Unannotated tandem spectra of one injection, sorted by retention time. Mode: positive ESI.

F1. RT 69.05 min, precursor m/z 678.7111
661.7665 (100), 660.8726 (94), 660.1784 (8), 643.8561 (12), 618.6981 (6), 594.9023 (22), 184.1050 (4)

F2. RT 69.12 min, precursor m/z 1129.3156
429.0882 (11), 417.0356 (10), 415.0367 (17), 401.9862 (9), 400.9838 (17), 361.0260 (19), 360.0292 (24), 359.0288 (66), 357.0680 (25), 356.0712 (32), 355.0703 (80), 344.9764 (17), 343.0174 (19), 342.0185 (23), 341.0176 (58), 301.0587 (16), 300.0617 (18), 299.0620 (73), 287.0068 (11), 286.0103 (13), 285.0099 (45), 283.0487 (14), 282.0517 (20), 281.0514 (71), 266.9994 (17), 239.0953 (42), 227.0392 (10), 226.0438 (15), 225.0433 (71), 223.0811 (13), 222.0851 (22), 221.0845 (100), 207.0329 (15), 167.0555 (15), 149.0450 (87), 147.0660 (12)

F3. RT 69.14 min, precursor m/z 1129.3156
430.0896 (9), 429.0877 (17), 418.9938 (6), 416.0364 (13), 415.0369 (24), 401.9844 (9), 400.9841 (19), 360.0286 (29), 359.0285 (71), 356.0702 (42), 355.0699 (87), 345.9772 (6), 344.9766 (19), 342.0181 (25), 341.0174 (69), 326.9652 (7), 300.0617 (22), 299.0616 (69), 286.0097 (14), 285.0095 (45), 282.0514 (21), 281.0511 (80), 267.9981 (5), 266.9987 (17), 240.0953 (8), 239.0950 (40), 226.0435 (13), 225.0430 (72), 222.0849 (21), 221.0842 (100), 209.0117 (6), 207.0329 (14), 167.0553 (13), 150.0443 (6), 149.0448 (84), 147.0656 (12)

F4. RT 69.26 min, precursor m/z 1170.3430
1170.3257 (100), 1159.6473 (18), 1154.5995 (3), 1153.8463 (5), 1153.1936 (19), 1152.3484 (32), 1134.5879 (5), 1120.0430 (7), 1111.9220 (5), 1109.9261 (3), 1107.2258 (5), 1097.0011 (5), 1085.6738 (6), 1082.5399 (3), 1079.3274 (7), 1070.1786 (6), 1063.4287 (3), 1050.2283 (7), 1041.9132 (6), 1022.7922 (3), 996.1874 (5), 981.1705 (9), 939.0343 (5), 848.8519 (10), 829.9434 (9), 813.5797 (5), 808.9859 (3), 797.7720 (4), 783.7034 (5), 782.0394 (6), 645.0502 (3), 584.7120 (6), 578.0943 (4), 556.1514 (4), 546.6266 (13), 485.4728 (4)

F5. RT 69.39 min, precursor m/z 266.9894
250.1979 (7), 249.2190 (100), 248.2274 (14), 239.1806 (7), 225.0670 (21), 224.1929 (3), 221.2543 (7), 220.1746 (4), 209.1626 (18), 208.1494 (3), 203.1888 (4), 193.1756 (17), 192.1219 (3), 180.9247 (3), 179.1511 (2), 177.1495 (2), 169.1306 (24), 168.2167 (5), 161.0882 (3), 155.1452 (2), 153.1233 (3), 152.0173 (3), 149.1192 (3), 143.1881 (2), 141.1232 (4), 137.1687 (10), 123.1055 (15), 121.0236 (8), 108.1496 (2), 97.1179 (5), 95.1013 (4)

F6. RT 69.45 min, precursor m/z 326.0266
309.1189 (8), 308.3182 (44), 307.1898 (7), 298.2147 (6), 284.2206 (7), 283.2135 (2), 269.1058 (5), 268.2188 (5), 266.9419 (40), 265.9904 (100), 265.0308 (8), 256.1755 (2), 252.2790 (3), 251.0784 (5), 240.2555 (6), 238.2098 (3), 213.2000 (4), 212.1771 (3), 196.0716 (2), 183.1412 (8), 171.1367 (3), 169.0800 (3), 153.1184 (4), 149.0253 (2), 132.0903 (3), 125.0565 (2)

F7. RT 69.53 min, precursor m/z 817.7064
799.7897 (27), 185.9445 (7), 184.9708 (23), 183.9783 (100)

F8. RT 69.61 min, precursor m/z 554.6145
554.6153 (100), 552.6180 (3), 536.6060 (7), 535.6022 (25), 301.3299 (6), 300.3266 (5), 298.3386 (6), 297.3353 (49), 296.3321 (38), 283.3199 (2)

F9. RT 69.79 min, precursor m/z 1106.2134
555.6160 (5), 554.6144 (45), 553.6115 (100), 552.6088 (60), 535.6017 (2), 297.3349 (4), 296.3315 (6)

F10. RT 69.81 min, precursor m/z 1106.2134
554.6185 (23), 553.7334 (100), 552.9661 (85)

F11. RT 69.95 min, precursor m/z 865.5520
848.5878 (10), 847.6515 (8), 807.7808 (11), 806.7794 (40), 805.7723 (71), 804.8245 (4), 780.8934 (2), 682.8333 (2), 681.7517 (3), 552.7774 (3), 492.1516 (3), 491.5173 (100), 473.5771 (65), 361.4131 (2), 340.0184 (16), 183.9894 (2)

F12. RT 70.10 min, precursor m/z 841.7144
823.8745 (38), 783.8397 (14), 782.8688 (13), 781.8712 (3), 184.0269 (100)

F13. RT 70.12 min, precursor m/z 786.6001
768.9336 (7), 767.9658 (6), 727.8317 (5), 726.9445 (3), 725.9799 (2), 184.0201 (100)

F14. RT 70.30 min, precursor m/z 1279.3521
1262.5564 (10), 1261.4230 (46), 1245.3912 (13), 1219.9332 (9), 1219.0187 (13), 1198.0059 (10), 1177.1707 (16), 1107.2502 (9), 1091.2219 (10), 1027.7139 (15), 838.8009 (8), 837.9595 (17), 658.8796 (12), 652.4828 (11), 579.3184 (11), 505.2186 (15), 504.2799 (40), 503.1479 (17), 432.2344 (20), 431.2083 (49), 430.1327 (28), 429.1752 (100), 417.0050 (10), 370.1508 (10), 357.1797 (23), 356.2217 (37), 355.1066 (68), 344.1324 (12), 342.1592 (27), 341.0793 (52), 329.0257 (8), 325.0663 (16), 299.1761 (11), 283.1047 (14), 282.1161 (21), 281.0708 (32)

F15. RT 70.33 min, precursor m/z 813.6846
795.8533 (26), 795.1179 (3), 755.8677 (2), 754.7461 (4), 753.8093 (5), 585.6967 (3), 571.6154 (4), 559.6211 (3), 557.5507 (5), 183.9990 (100)

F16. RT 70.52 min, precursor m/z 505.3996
496.9190 (25), 495.8455 (9), 489.2816 (8), 488.4373 (35), 487.5443 (100), 475.5657 (3), 470.3935 (5), 463.6823 (7), 461.4375 (6), 459.6599 (4), 447.3851 (20), 446.2924 (9), 445.3026 (6), 443.5056 (5), 439.8543 (12), 419.4197 (3), 417.2254 (6), 413.6674 (3), 407.7342 (6), 393.6980 (7), 379.8472 (4), 375.4646 (6), 361.3999 (4), 349.1911 (3), 334.3357 (6), 313.3332 (4), 283.2468 (5), 281.1962 (5), 279.2094 (3), 266.2530 (3), 252.1623 (4), 227.2296 (4), 210.8648 (3), 197.1251 (4), 137.1171 (4), 135.1531 (3)

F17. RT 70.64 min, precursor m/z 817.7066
799.8565 (23), 799.1693 (2), 186.0237 (7), 185.0195 (22), 184.0102 (100)

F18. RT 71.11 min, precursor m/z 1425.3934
1423.4261 (8), 1408.5795 (9), 1407.5431 (6), 1395.0503 (8), 1390.3362 (6), 1371.2097 (9), 1366.2019 (10), 1365.4230 (18), 1323.5485 (11), 1307.4182 (5), 1296.8184 (10), 1282.4552 (9), 1140.2072 (9), 1057.6599 (9), 969.2018 (10), 851.1271 (11), 849.6179 (14), 816.7991 (7), 686.4448 (8), 667.0612 (7), 505.1037 (6), 504.1830 (24), 503.1761 (30), 490.1682 (8), 489.2255 (10), 430.1286 (38), 429.2025 (100), 415.0922 (27), 369.2163 (6), 359.8922 (5), 359.1263 (20), 356.0448 (22), 355.1668 (77), 342.0566 (21), 341.0155 (49), 325.1416 (10)

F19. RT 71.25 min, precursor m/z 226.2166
209.1953 (17), 208.1779 (42), 194.2208 (10), 193.1212 (4), 192.2266 (3), 185.1749 (9), 184.0363 (11), 182.0794 (2), 180.1376 (17), 169.0859 (8), 168.2002 (10), 167.1470 (23), 166.1302 (100), 156.1287 (7), 155.1729 (12), 154.1912 (9), 153.1146 (3), 152.1906 (9), 151.1922 (4), 142.1797 (4), 141.1073 (33), 140.1081 (8), 136.1744 (17), 128.1096 (2), 127.0453 (4), 124.0682 (3), 122.1535 (3), 100.1372 (34), 98.0554 (2), 86.0456 (72)

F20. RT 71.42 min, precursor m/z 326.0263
309.2664 (11), 308.2340 (28), 307.3337 (10), 289.3578 (5), 284.0573 (3), 281.2501 (3), 270.1283 (2), 267.0091 (33), 265.9612 (100), 256.3057 (2), 252.2384 (5), 251.1888 (3), 247.3135 (4), 239.1600 (3), 238.1805 (3), 234.2376 (2), 233.2669 (2), 227.2190 (3), 212.1437 (2), 183.1718 (3), 132.1527 (2), 98.0327 (2)

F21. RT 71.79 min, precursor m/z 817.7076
799.8340 (25), 581.8420 (3), 186.0172 (7), 185.0095 (22), 184.0167 (100)

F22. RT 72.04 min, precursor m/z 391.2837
373.3657 (5), 279.0945 (96), 261.0159 (16), 166.9337 (19), 148.9518 (100), 113.0573 (29), 71.0798 (10)

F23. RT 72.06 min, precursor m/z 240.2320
222.1765 (96), 209.0779 (4), 208.2032 (7), 207.2097 (19), 200.0666 (3), 199.1173 (9), 198.2437 (15), 197.2003 (4), 196.0673 (14), 195.1191 (13), 194.2443 (40), 183.1917 (11), 182.0179 (96), 181.1032 (72), 180.0994 (50), 177.0894 (4), 171.1811 (4), 169.1962 (35), 165.1399 (8), 164.1686 (13), 162.1314 (8), 156.1889 (4), 154.1618 (31), 153.0807 (5), 152.1355 (15), 150.0934 (15), 141.1883 (13), 140.1671 (7), 136.1766 (9), 133.0679 (8), 127.9944 (3), 127.0917 (7), 112.1364 (3), 107.0176 (4), 100.1359 (74), 86.0850 (100)

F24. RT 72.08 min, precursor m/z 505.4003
448.8303 (92), 400.7209 (100), 368.8413 (91), 351.0630 (97), 248.8430 (84), 100.8853 (95)

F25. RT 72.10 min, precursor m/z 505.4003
497.0096 (44), 496.1296 (12), 489.3496 (7), 488.3780 (17), 487.4303 (100), 469.6656 (4), 461.4642 (5), 457.5428 (3), 455.7678 (5), 447.3987 (15), 446.4448 (8), 445.3674 (11), 444.4136 (4), 443.3711 (4), 441.9291 (6), 439.3222 (3), 423.4191 (6), 418.4700 (5), 417.1737 (11), 411.3640 (5), 375.2904 (7), 368.3223 (4), 365.3980 (5), 363.2722 (3), 343.1118 (4), 339.2898 (8), 315.2494 (8), 309.1985 (4), 283.1096 (4), 280.2460 (5), 266.2645 (3), 261.1850 (5), 242.1985 (3), 222.0006 (3), 169.1788 (3), 153.1920 (4)

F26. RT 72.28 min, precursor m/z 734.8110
717.7657 (100), 716.2991 (5), 536.7438 (3), 367.2924 (2), 197.1555 (2), 184.0435 (15), 181.1151 (2), 169.1747 (2)

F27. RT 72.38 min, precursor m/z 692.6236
675.8027 (100), 674.7591 (38), 658.0744 (2), 646.9868 (3), 634.3251 (4), 633.1899 (3), 632.3767 (2), 575.3726 (3), 563.7877 (2), 562.7376 (2), 550.6559 (2), 455.4753 (2), 371.4213 (22), 370.4283 (41), 184.0723 (7)

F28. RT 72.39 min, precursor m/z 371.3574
371.3582 (100), 352.3896 (1), 260.2448 (1), 258.2303 (1), 245.2161 (1), 216.1832 (1), 189.1252 (1), 162.1362 (1), 150.1357 (1), 148.1195 (1), 147.1181 (1), 109.1009 (1)

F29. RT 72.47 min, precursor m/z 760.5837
743.7319 (3), 742.7756 (8), 183.9616 (100)

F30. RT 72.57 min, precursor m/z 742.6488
611.6852 (76), 610.6749 (47), 533.5985 (29), 457.4484 (29), 432.1849 (27), 418.2756 (30), 389.0191 (29), 317.1485 (22), 317.1383 (22), 315.2075 (23), 306.7684 (27), 303.3107 (34), 287.7294 (31), 184.0732 (100), 158.0362 (24), 153.9949 (27), 149.0146 (38), 138.9487 (24), 117.0851 (26), 105.9956 (22), 95.0851 (33), 92.8874 (25)

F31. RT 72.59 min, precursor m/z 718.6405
577.5179 (19), 351.2295 (5), 340.3569 (13), 184.0733 (100), 109.1012 (3)

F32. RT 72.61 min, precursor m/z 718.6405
710.2956 (3), 701.7017 (51), 700.8260 (33), 699.8786 (9), 692.3129 (5), 683.9705 (3), 683.0694 (2), 677.6364 (2), 674.0252 (2), 661.6847 (3), 660.6682 (6), 659.5731 (3), 658.3702 (4), 641.2856 (3), 634.7913 (4), 606.8318 (3), 604.9852 (2), 593.6277 (2), 587.5103 (2), 577.6384 (100), 575.9100 (3), 558.9348 (2), 547.6683 (4), 522.7842 (3), 488.9308 (2), 462.4235 (3), 424.0267 (2), 409.4230 (3), 371.4122 (47), 370.4316 (68), 369.4027 (26), 351.3492 (15), 184.0348 (39)

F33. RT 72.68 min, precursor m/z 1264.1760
1247.6217 (10), 1246.4867 (100), 1245.6113 (12), 1234.6782 (8), 1234.0614 (51), 1229.1226 (44), 1220.6272 (15), 1219.2230 (11), 1204.7650 (45), 1203.8577 (66), 1192.3026 (15), 1190.2965 (10), 1188.4706 (8), 1184.0686 (16), 1176.2880 (20), 1160.3848 (13), 1139.8280 (8), 1128.4786 (13), 1080.2413 (12), 1034.1136 (14), 1030.2294 (11), 1011.1583 (11), 1009.8569 (65), 1008.8101 (18), 955.2966 (9), 828.0328 (12), 763.7026 (25), 744.1012 (18), 741.8615 (12), 681.7799 (12), 645.5330 (22), 637.6993 (10), 633.6808 (11), 610.6215 (13), 533.6920 (21), 513.1769 (21)

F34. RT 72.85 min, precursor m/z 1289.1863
1273.3669 (34), 1272.2915 (54), 1271.4980 (96), 1260.4559 (11), 1257.3817 (24), 1253.3745 (13), 1243.4811 (17), 1229.0814 (14), 1216.0726 (11), 1201.5548 (21), 1176.6442 (14), 1163.5009 (18), 1153.2921 (14), 1146.2820 (13), 1132.1699 (13), 1090.0968 (74), 1088.8701 (40), 1032.3934 (20), 1003.7208 (18), 987.9140 (12), 962.9550 (10), 907.6957 (100), 906.6926 (20), 905.8867 (12), 725.6412 (66), 698.2628 (16), 680.9141 (14), 679.8147 (10), 678.9403 (11), 673.2667 (17), 649.6019 (20), 609.8375 (12), 543.4830 (38), 542.7748 (23), 487.2034 (37), 431.1089 (11)

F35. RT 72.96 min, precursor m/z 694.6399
685.4669 (3), 677.7085 (43), 676.7394 (17), 676.0719 (6), 662.8372 (3), 658.6395 (2), 637.1393 (2), 634.6914 (3), 597.6998 (2), 553.4873 (2), 372.3164 (3), 371.3640 (88), 370.3589 (100), 369.3736 (72), 327.3222 (17), 325.1831 (4), 311.2961 (3), 309.2107 (2), 288.2924 (2), 258.2750 (3), 244.2448 (3)

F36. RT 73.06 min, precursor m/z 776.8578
759.8855 (100), 758.9584 (22), 392.2708 (4), 370.4095 (2), 197.1444 (2), 183.9803 (3), 183.1342 (2), 169.1228 (2)

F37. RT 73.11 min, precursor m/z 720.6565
703.8973 (66), 703.0157 (18), 702.2506 (4), 685.4389 (2), 674.7352 (2), 661.5978 (2), 660.6342 (9), 627.6342 (2), 608.8061 (12), 597.6702 (6), 591.6808 (3), 590.7785 (5), 587.5533 (2), 579.7106 (4), 536.6077 (3), 535.5352 (4), 396.7510 (2), 371.4085 (68), 370.4116 (100), 369.3989 (55), 353.2004 (9), 338.4056 (2), 328.1862 (2), 247.3090 (2), 189.1933 (5), 184.0236 (56), 181.1285 (3)

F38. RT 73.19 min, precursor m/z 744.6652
669.5855 (2), 603.5336 (21), 582.8970 (2), 477.4016 (3), 451.2968 (2), 432.4669 (2), 394.2419 (2), 389.9312 (3), 376.1480 (5), 375.1475 (4), 372.1004 (2), 343.3691 (3), 314.8651 (2), 217.8691 (2), 203.2171 (2), 184.0732 (100)

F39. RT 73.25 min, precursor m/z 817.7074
800.8927 (2), 799.8412 (34), 799.2339 (4), 186.0649 (7), 185.0216 (21), 183.9957 (100)

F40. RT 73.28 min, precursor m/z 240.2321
223.1891 (31), 222.1858 (64), 205.2357 (2), 204.2586 (5), 198.9067 (3), 198.1289 (9), 197.1661 (2), 195.0717 (6), 194.1415 (45), 192.2317 (3), 184.0736 (5), 182.0948 (61), 181.1106 (56), 178.1888 (3), 177.1110 (3), 170.2203 (10), 166.2090 (11), 156.1702 (9), 155.1434 (23), 152.8034 (3), 152.1389 (21), 150.1314 (14), 141.0716 (17), 140.1670 (11), 138.1009 (5), 137.1555 (8), 135.8552 (6), 133.0138 (2), 128.0539 (3), 127.0848 (6), 122.9972 (14), 112.0994 (2), 100.0563 (100), 82.0637 (3), 69.0640 (3)

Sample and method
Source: Homo sapiens
Instrument: LTQ Orbitrap Velos
Sample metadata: time: 48 h; material: primary lung fibroblasts; treatment: mock infection (no virus); method: lipidomics LC-MS/MS, positive mode, HSS T3, LTQ Orbitrap Velos
Project: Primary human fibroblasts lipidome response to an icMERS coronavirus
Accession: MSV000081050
